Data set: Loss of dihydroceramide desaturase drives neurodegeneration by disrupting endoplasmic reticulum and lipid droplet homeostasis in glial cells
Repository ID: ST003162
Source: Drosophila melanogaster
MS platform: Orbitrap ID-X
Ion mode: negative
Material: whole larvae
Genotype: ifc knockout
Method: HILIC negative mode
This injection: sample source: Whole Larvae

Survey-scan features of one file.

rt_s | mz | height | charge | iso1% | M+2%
234 | 215.033 | 1.4e6 | 1 | 6 | 32
236 | 130.087 | 2.3e6 | 1 | 0 | -
237 | 96.970 | 2.8e5 | - | - | -
238 | 178.051 | 2.2e5 | - | - | -
243 | 135.030 | 5.2e5 | 1 | 4 | -
243 | 173.009 | 3.3e5 | 1 | 6 | -
243 | 179.056 | 1.8e6 | 1 | 0 | 1
243 | 256.060 | 8.7e5 | 1 | 7 | 32
243 | 93.010 | 2.9e5 | - | - | -
243 | 94.981 | 2.8e5 | - | - | -
243 | 178.051 | 2.1e5 | 1 | 7 | -
246 | 165.040 | 4.1e5 | 1 | 5 | -
246 | 128.035 | 3.3e5 | 1 | 6 | 7
247 | 130.087 | 5.3e6 | 1 | 7 | -
247 | 94.981 | 6.5e5 | - | - | -
247 | 191.056 | 5.7e5 | 1 | 8 | 1
248 | 130.087 | 5.2e6 | 1 | 7 | -
249 | 94.981 | 7.2e5 | - | - | -
251 | 290.088 | 4.7e5 | 1 | 8 | 2
252 | 173.082 | 3.9e5 | - | - | -
252 | 148.044 | 9.9e5 | 1 | 17 | 1
254 | 179.056 | 1.7e6 | 1 | 7 | 1
254 | 148.044 | 1.2e6 | 1 | 14 | -
254 | 94.981 | 7.5e5 | - | - | -
255 | 93.010 | 3.3e5 | - | - | -
256 | 167.021 | 7.1e6 | 1 | 5 | 1
256 | 335.049 | 6.5e5 | 1 | 7 | -
260 | 130.087 | 6.5e5 | - | - | -
262 | 94.981 | 7.9e5 | - | - | -
262 | 93.009 | 3.7e5 | - | - | -
263 | 195.051 | 1.7e6 | 1 | 6 | -
263 | 94.981 | 8.3e5 | - | - | -
264 | 274.049 | 3.5e5 | 1 | 8 | 1
265 | 93.009 | 3.8e5 | - | - | -
265 | 128.035 | 2.1e5 | - | - | -
265 | 94.981 | 8.1e5 | - | - | -
266 | 203.083 | 2.9e6 | 1 | 12 | 1
266 | 245.043 | 6.9e5 | 1 | 6 | 1
267 | 94.981 | 8.0e5 | - | - | -
267 | 93.009 | 3.7e5 | - | - | -
268 | 245.043 | 7.1e5 | 1 | 6 | 1
269 | 94.981 | 7.5e5 | - | - | -
270 | 93.010 | 3.6e5 | - | - | -
272 | 93.010 | 3.6e5 | - | - | -
273 | 116.072 | 2.2e6 | - | - | -
273 | 165.040 | 4.6e5 | 1 | 5 | -
275 | 175.025 | 5.1e6 | 1 | 7 | -
275 | 116.072 | 3.9e6 | 1 | 0 | -
276 | 94.981 | 6.3e5 | - | - | -
277 | 176.028 | 3.1e5 | - | - | -
277 | 93.010 | 3.0e5 | - | - | -
277 | 116.072 | 4.4e6 | 1 | 5 | -
278 | 175.025 | 5.2e6 | 1 | 7 | 1
279 | 116.072 | 4.6e6 | 1 | 6 | -
279 | 114.056 | 3.9e6 | - | - | -
280 | 114.056 | 4.9e6 | 1 | 0 | -
280 | 94.981 | 5.0e5 | - | - | -
281 | 176.028 | 2.5e5 | - | - | -
282 | 114.056 | 1.1e7 | - | - | -
284 | 116.072 | 1.2e6 | - | - | -
284 | 157.037 | 3.1e5 | - | - | -
285 | 114.056 | 1.4e7 | 1 | 6 | -
286 | 114.056 | 1.2e7 | 1 | 0 | -
286 | 115.059 | 6.6e5 | - | - | -
287 | 367.105 | 2.2e5 | 1 | 7 | 2
287 | 114.056 | 1.3e7 | 1 | 0 | -
289 | 93.010 | 2.8e5 | - | - | -
290 | 114.056 | 8.2e6 | - | - | -
290 | 157.037 | 8.0e5 | 1 | 4 | -
291 | 116.072 | 4.5e5 | - | - | -
292 | 195.051 | 1.2e6 | 1 | 6 | 1
292 | 94.981 | 5.8e5 | - | - | -
292 | 114.056 | 5.7e6 | - | - | -
294 | 110.985 | 5.3e5 | 1 | 1 | -
295 | 110.985 | 5.4e5 | 1 | 1 | -
295 | 282.084 | 4.5e5 | 1 | 8 | -
295 | 93.010 | 3.1e5 | - | - | -
295 | 78.959 | 2.7e5 | - | - | -
297 | 94.981 | 6.2e5 | - | - | -
299 | 180.067 | 5.2e6 | - | - | -
300 | 110.985 | 3.7e5 | - | - | -
302 | 180.067 | 2.2e7 | - | - | -
303 | 119.050 | 4.6e5 | 1 | 9 | -
304 | 180.067 | 2.8e7 | 1 | 11 | 1
304 | 114.056 | 1.1e6 | - | - | -
304 | 163.040 | 6.1e5 | - | - | -
304 | 119.050 | 5.0e5 | - | - | -
305 | 94.981 | 6.7e5 | - | - | -
305 | 93.035 | 2.3e5 | - | - | -
305 | 94.981 | 6.1e5 | - | - | -
309 | 114.056 | 8.1e5 | - | - | -
309 | 164.039 | 4.7e5 | - | - | -
309 | 94.981 | 6.6e5 | - | - | -
310 | 114.056 | 6.9e5 | - | - | -
313 | 114.056 | 5.5e5 | - | - | -
315 | 94.981 | 6.8e5 | - | - | -
319 | 124.007 | 5.1e5 | 1 | 2 | -
320 | 94.981 | 6.8e5 | - | - | -
320 | 101.024 | 3.4e5 | - | - | -
321 | 101.024 | 4.2e5 | - | - | -
323 | 101.024 | 5.1e5 | - | - | -
324 | 101.024 | 5.6e5 | - | - | -
325 | 113.024 | 6.3e5 | - | - | -
325 | 94.981 | 6.2e5 | - | - | -
325 | 367.105 | 5.2e5 | 1 | 10 | -
325 | 143.035 | 4.3e5 | - | - | -
325 | 114.056 | 3.4e5 | - | - | -
325 | 161.045 | 2.5e5 | - | - | -
325 | 215.033 | 2.5e5 | 1 | 7 | 29
325 | 124.007 | 2.8e6 | 1 | 2 | 5
325 | 101.024 | 6.1e5 | - | - | -
326 | 93.010 | 2.6e5 | - | - | -
326 | 71.014 | 4.2e5 | - | - | -
327 | 101.024 | 5.5e5 | - | - | -
327 | 89.025 | 5.8e5 | - | - | -
328 | 94.981 | 5.5e5 | - | - | -
328 | 337.077 | 2.5e5 | 1 | 10 | 2
328 | 118.051 | 7.6e5 | - | - | -
329 | 101.024 | 5.1e5 | - | - | -
330 | 124.007 | 2.2e6 | - | - | -
333 | 94.981 | 6.9e5 | - | - | -
333 | 89.024 | 5.4e5 | - | - | -
333 | 118.051 | 3.4e6 | - | - | -
333 | 298.114 | 4.1e5 | 1 | 9 | -
333 | 143.035 | 2.6e5 | - | - | -
334 | 94.981 | 6.9e5 | - | - | -
334 | 74.025 | 2.6e5 | - | - | -
334 | 161.045 | 2.4e5 | - | - | -
335 | 128.035 | 2.2e5 | - | - | -
336 | 346.055 | 5.9e6 | 1 | 11 | 1
336 | 71.014 | 3.2e5 | - | - | -
338 | 526.120 | 5.2e5 | 1 | 11 | -
338 | 202.079 | 2.6e5 | - | - | -
338 | 161.046 | 2.8e5 | - | - | -
339 | 93.009 | 3.3e5 | - | - | -
339 | 94.981 | 7.5e5 | - | - | -
340 | 267.072 | 2.6e5 | 1 | 8 | -
341 | 179.056 | 1.3e6 | 1 | 7 | 1
341 | 89.024 | 7.8e5 | 1 | 3 | -
341 | 161.045 | 3.7e5 | 1 | 6 | -
341 | 119.035 | 2.1e5 | 1 | 5 | 11
342 | 71.014 | 5.3e5 | 1 | 3 | -
342 | 94.981 | 6.6e5 | - | - | -
343 | 117.019 | 1.1e6 | 1 | 5 | -
343 | 113.024 | 6.8e5 | 1 | 5 | 1
343 | 101.025 | 6.6e5 | 1 | 4 | 1
343 | 71.014 | 4.7e5 | - | - | -
344 | 128.035 | 7.6e5 | - | - | -
344 | 146.046 | 6.6e6 | 1 | 4 | -
344 | 113.024 | 7.0e5 | 1 | 5 | 1
344 | 101.024 | 6.8e5 | 1 | 4 | 1
344 | 143.035 | 4.9e5 | - | - | -
345 | 117.019 | 2.7e6 | - | - | -
345 | 89.024 | 7.0e5 | - | - | -
346 | 146.046 | 1.0e7 | - | - | -
347 | 102.056 | 6.9e5 | 1 | 6 | 1
348 | 146.046 | 1.2e7 | 1 | 0 | 1
348 | 117.019 | 5.9e6 | 1 | 0 | 1
348 | 102.056 | 7.8e5 | 1 | 5 | -
349 | 113.024 | 3.6e5 | - | - | -
349 | 117.019 | 6.4e6 | 1 | 0 | 1
349 | 88.040 | 2.2e6 | 1 | 4 | -
349 | 154.062 | 9.2e5 | - | - | -
349 | 94.981 | 5.3e5 | - | - | -
349 | 118.023 | 2.8e5 | 1 | 9 | -
350 | 73.029 | 3.6e5 | - | - | -
351 | 146.046 | 1.3e7 | 1 | 6 | -
351 | 306.076 | 4.6e6 | 1 | 9 | 3
351 | 88.040 | 3.0e6 | 1 | 3 | -
351 | 128.035 | 1.4e6 | 1 | 6 | 1
351 | 102.056 | 8.0e5 | - | - | -
351 | 89.024 | 2.3e5 | - | - | -
352 | 117.019 | 5.8e6 | - | - | -
352 | 154.062 | 4.0e6 | 1 | 6 | -
352 | 94.981 | 4.5e5 | - | - | -
352 | 152.534 | 2.2e5 | - | - | -
352 | 147.049 | 6.2e5 | - | - | -
353 | 128.035 | 1.3e6 | - | - | -
353 | 154.062 | 6.8e6 | - | - | -
353 | 88.040 | 4.0e6 | 1 | 3 | -
353 | 93.009 | 2.2e5 | - | - | -
354 | 102.056 | 6.2e5 | - | - | -
355 | 88.040 | 4.2e6 | - | - | -
356 | 93.046 | 3.8e5 | - | - | -
356 | 102.056 | 3.6e5 | - | - | -
357 | 154.062 | 8.8e6 | 1 | 7 | -
357 | 174.041 | 6.9e5 | 1 | 5 | -
357 | 110.072 | 2.1e5 | 1 | 6 | -
358 | 88.040 | 2.2e6 | - | - | -
358 | 94.981 | 4.1e5 | - | - | -
358 | 117.019 | 2.2e6 | - | - | -
359 | 88.040 | 2.1e6 | 1 | 2 | -
360 | 93.010 | 2.6e5 | - | - | -
361 | 94.981 | 4.9e5 | - | - | -
361 | 132.030 | 4.5e5 | - | - | -
361 | 93.009 | 2.9e5 | - | - | -
362 | 146.046 | 1.2e6 | - | - | -
362 | 88.041 | 8.9e5 | - | - | -
363 | 93.009 | 2.8e5 | - | - | -
363 | 131.046 | 4.8e5 | - | - | -
363 | 94.981 | 4.0e5 | - | - | -
364 | 145.062 | 1.1e6 | - | - | -
365 | 132.030 | 8.4e5 | 1 | 4 | 1
365 | 93.009 | 2.3e5 | - | - | -
366 | 127.051 | 5.9e5 | - | - | -
367 | 145.062 | 5.7e6 | - | - | -
367 | 171.006 | 1.8e6 | - | - | -
367 | 117.019 | 4.8e5 | - | - | -
367 | 94.981 | 4.2e5 | - | - | -
367 | 215.115 | 3.8e5 | - | - | -
367 | 128.035 | 4.4e5 | - | - | -
368 | 146.046 | 4.6e5 | - | - | -
368 | 131.046 | 1.7e6 | 1 | 0 | -
369 | 113.036 | 2.3e5 | 1 | 4 | -
370 | 171.006 | 6.4e6 | - | - | -
371 | 145.062 | 1.0e7 | 1 | 6 | -
371 | 147.030 | 1.3e6 | - | - | -
371 | 127.051 | 9.5e5 | - | - | -
371 | 117.019 | 3.5e5 | - | - | -
371 | 78.959 | 2.6e5 | - | - | -
372 | 147.030 | 3.9e6 | - | - | -
372 | 215.115 | 7.7e5 | 1 | 7 | -
372 | 128.035 | 5.2e5 | - | - | -
372 | 172.010 | 3.3e5 | - | - | -
373 | 171.006 | 1.0e7 | 1 | 0 | 1
373 | 343.019 | 1.8e6 | 1 | 5 | 2
373 | 131.046 | 1.1e6 | - | - | -
373 | 94.981 | 4.8e5 | - | - | -
373 | 78.959 | 2.8e5 | - | - | -
373 | 513.124 | 8.8e5 | 1 | 13 | -
373 | 487.179 | 4.9e5 | 1 | 16 | 4
373 | 117.019 | 2.9e5 | - | - | -
375 | 78.959 | 2.1e5 | - | - | -
375 | 129.019 | 1.4e6 | 1 | 4 | -
376 | 341.108 | 2.7e6 | 1 | 10 | 2
376 | 94.981 | 4.0e5 | - | - | -
377 | 147.030 | 1.5e7 | 1 | 0 | 1
377 | 129.019 | 1.8e6 | - | - | -
377 | 145.014 | 9.0e5 | 1 | 6 | 1
377 | 148.033 | 8.6e5 | 1 | 2 | 1
377 | 303.053 | 2.6e5 | 1 | 10 | -
378 | 96.970 | 9.3e5 | - | - | -
378 | 101.024 | 3.5e5 | 1 | 5 | -
379 | 78.959 | 2.4e5 | - | - | -
380 | 88.040 | 5.9e5 | - | - | -
380 | 154.062 | 5.6e5 | - | - | -
380 | 146.046 | 4.6e5 | 1 | 4 | 2
380 | 88.040 | 7.5e5 | - | - | -
380 | 131.046 | 2.4e5 | - | - | -
381 | 244.059 | 5.6e5 | 1 | 5 | 1
381 | 96.970 | 1.5e6 | - | - | -
381 | 182.059 | 4.1e5 | - | - | -
381 | 78.959 | 2.4e5 | - | - | -
382 | 88.040 | 5.4e5 | - | - | -
382 | 94.981 | 3.5e5 | - | - | -
382 | 93.010 | 2.7e5 | - | - | -
382 | 129.019 | 1.1e6 | - | - | -
384 | 96.970 | 1.4e6 | - | - | -
384 | 104.035 | 7.2e5 | 1 | 3 | -
384 | 88.040 | 5.9e5 | - | - | -
384 | 74.025 | 5.7e5 | - | - | -
384 | 146.046 | 2.2e5 | - | - | -
385 | 74.025 | 4.4e5 | 1 | 3 | -
386 | 104.035 | 6.5e5 | - | - | -
386 | 74.025 | 4.2e5 | 1 | 3 | -
387 | 93.010 | 2.9e5 | - | - | -
387 | 96.970 | 5.9e5 | - | - | -
387 | 145.014 | 2.3e5 | - | - | -
388 | 96.970 | 1.1e6 | - | - | -
388 | 93.009 | 3.4e5 | - | - | -
388 | 74.025 | 3.3e5 | - | - | -
389 | 161.045 | 3.2e5 | 1 | 6 | -
389 | 88.040 | 3.0e5 | - | - | -
390 | 93.010 | 2.9e5 | - | - | -
390 | 88.040 | 2.7e5 | - | - | -
391 | 93.009 | 3.0e5 | - | - | -
392 | 96.970 | 4.7e6 | - | - | -
392 | 96.970 | 4.4e6 | - | - | -
392 | 78.959 | 1.3e6 | - | - | -
392 | 94.981 | 2.4e5 | - | - | -
393 | 214.049 | 3.1e6 | 1 | 6 | 1
393 | 78.959 | 1.4e6 | - | - | -
393 | 312.025 | 3.0e5 | - | - | -
394 | 96.970 | 7.2e6 | - | - | -
394 | 258.039 | 3.3e5 | 1 | 5 | 2
394 | 78.959 | 1.7e6 | - | - | -
395 | 96.970 | 7.0e6 | 1 | 0 | -
396 | 96.970 | 8.2e6 | 1 | 0 | 1
396 | 158.925 | 2.6e5 | - | - | -
397 | 78.959 | 1.9e6 | - | - | -
397 | 292.924 | 1.4e6 | 1 | 0 | 2
398 | 194.947 | 3.2e6 | 1 | 0 | 1
398 | 176.936 | 1.1e6 | 1 | 0 | 1
399 | 147.030 | 2.9e5 | - | - | -
399 | 78.959 | 1.6e6 | - | - | -
400 | 133.014 | 5.0e6 | - | - | -
401 | 96.970 | 5.8e6 | - | - | -
401 | 78.959 | 1.3e6 | - | - | -
403 | 96.970 | 5.6e6 | - | - | -
403 | 275.022 | 3.8e5 | 1 | 8 | -
404 | 133.014 | 1.2e7 | - | - | -
404 | 78.959 | 9.3e5 | - | - | -
404 | 606.076 | 4.3e5 | 1 | 16 | 5
404 | 537.064 | 3.2e5 | 1 | 13 | 5
404 | 161.045 | 3.2e5 | 1 | 6 | -
405 | 439.086 | 2.2e6 | - | - | -
405 | 133.014 | 1.4e7 | 1 | 4 | -
406 | 115.004 | 9.5e5 | - | - | -
406 | 781.204 | 7.9e5 | 1 | 28 | 8
406 | 134.018 | 5.6e5 | - | - | -
406 | 440.090 | 2.3e5 | 1 | 24 | -
406 | 347.039 | 2.2e5 | - | - | -
407 | 475.131 | 6.0e5 | 1 | 17 | 6
407 | 94.981 | 4.4e5 | - | - | -
407 | 202.069 | 2.7e5 | - | - | -
408 | 903.274 | 2.2e5 | 2 | 81 | -
408 | 134.018 | 5.7e5 | - | - | -
408 | 202.086 | 3.1e5 | - | - | -
408 | 202.083 | 2.3e5 | - | - | -
409 | 115.004 | 8.3e5 | 1 | 6 | -
409 | 745.227 | 3.6e5 | 1 | 28 | 10
409 | 202.084 | 3.6e5 | - | - | -
409 | 140.012 | 2.6e5 | - | - | -
409 | 202.079 | 5.2e5 | - | - | -
410 | 341.108 | 3.5e7 | 1 | 14 | 2
410 | 683.225 | 7.9e6 | 1 | 20 | 5
410 | 384.114 | 1.8e6 | 1 | 13 | -
410 | 401.130 | 1.7e6 | 1 | 14 | -
410 | 115.004 | 5.1e5 | 1 | 9 | -
411 | 202.071 | 3.3e5 | - | - | -
412 | 202.071 | 4.0e5 | - | - | -
412 | 341.097 | 2.5e5 | - | - | -
412 | 341.099 | 2.5e5 | - | - | -
414 | 140.012 | 2.0e6 | - | - | -
415 | 482.129 | 1.7e6 | 1 | 12 | 3
415 | 824.246 | 6.3e5 | - | - | -
415 | 333.059 | 3.5e5 | 1 | 10 | -
416 | 78.959 | 5.2e5 | - | - | -
416 | 147.030 | 2.2e5 | - | - | -
417 | 78.959 | 4.3e5 | - | - | -
417 | 94.981 | 4.0e5 | - | - | -
419 | 114.056 | 2.2e5 | - | - | -
419 | 96.970 | 9.5e5 | - | - | -
419 | 93.009 | 4.5e5 | - | - | -
419 | 147.030 | 2.9e5 | - | - | -
419 | 180.067 | 2.6e5 | - | - | -
419 | 88.040 | 2.4e5 | - | - | -
421 | 140.012 | 7.5e5 | - | - | -
421 | 78.959 | 2.2e5 | - | - | -
422 | 96.970 | 3.8e5 | - | - | -
423 | 96.970 | 3.3e5 | - | - | -
424 | 133.014 | 1.3e6 | - | - | -
424 | 140.012 | 3.1e5 | - | - | -
425 | 426.022 | 8.8e5 | 1 | 7 | 1
426 | 140.012 | 2.3e5 | - | - | -
427 | 140.012 | 2.5e5 | - | - | -
427 | 96.970 | 3.7e5 | - | - | -
428 | 94.981 | 3.2e5 | - | - | -
429 | 93.010 | 3.8e5 | - | - | -
433 | 93.010 | 3.7e5 | - | - | -
434 | 94.981 | 3.1e5 | - | - | -
435 | 93.010 | 3.6e5 | - | - | -
437 | 259.023 | 2.2e6 | 1 | 7 | 2
437 | 289.033 | 5.9e5 | 1 | 6 | 1
438 | 94.981 | 3.1e5 | - | - | -
439 | 173.009 | 3.7e5 | 1 | 6 | -
440 | 94.981 | 3.1e5 | - | - | -
441 | 266.088 | 7.4e5 | - | - | -
441 | 93.010 | 3.4e5 | - | - | -
441 | 161.046 | 3.2e5 | 1 | 6 | -
442 | 93.009 | 3.3e5 | - | - | -
443 | 266.088 | 7.5e5 | 1 | 10 | 1
443 | 503.162 | 3.9e5 | 1 | 14 | 3
446 | 94.981 | 2.9e5 | - | - | -
447 | 94.981 | 2.9e5 | - | - | -
447 | 93.009 | 2.9e5 | - | - | -
448 | 362.050 | 2.7e5 | 1 | 8 | -
450 | 94.981 | 2.8e5 | - | - | -
454 | 96.960 | 2.6e5 | - | - | -
455 | 96.960 | 2.6e5 | - | - | -
457 | 96.960 | 2.8e5 | - | - | -
458 | 96.970 | 3.3e5 | - | - | -
458 | 96.960 | 3.0e5 | - | - | -
458 | 128.035 | 2.2e5 | - | - | -
459 | 259.023 | 8.6e6 | 1 | 6 | 2
459 | 519.053 | 7.3e5 | - | - | -
459 | 202.079 | 5.3e5 | - | - | -
459 | 93.009 | 3.6e5 | - | - | -
459 | 94.981 | 3.3e5 | - | - | -
459 | 503.163 | 2.2e5 | 1 | 22 | -
460 | 202.072 | 5.5e5 | - | - | -
460 | 202.070 | 4.0e5 | - | - | -
461 | 202.084 | 3.6e5 | - | - | -
461 | 520.064 | 1.2e6 | - | - | -
461 | 129.513 | 3.0e5 | - | - | -
461 | 202.085 | 2.9e5 | - | - | -
461 | 96.970 | 2.3e5 | - | - | -
462 | 260.033 | 1.5e7 | 1 | 10 | -
462 | 180.067 | 1.1e6 | 1 | 9 | -
463 | 78.959 | 8.3e5 | - | - | -
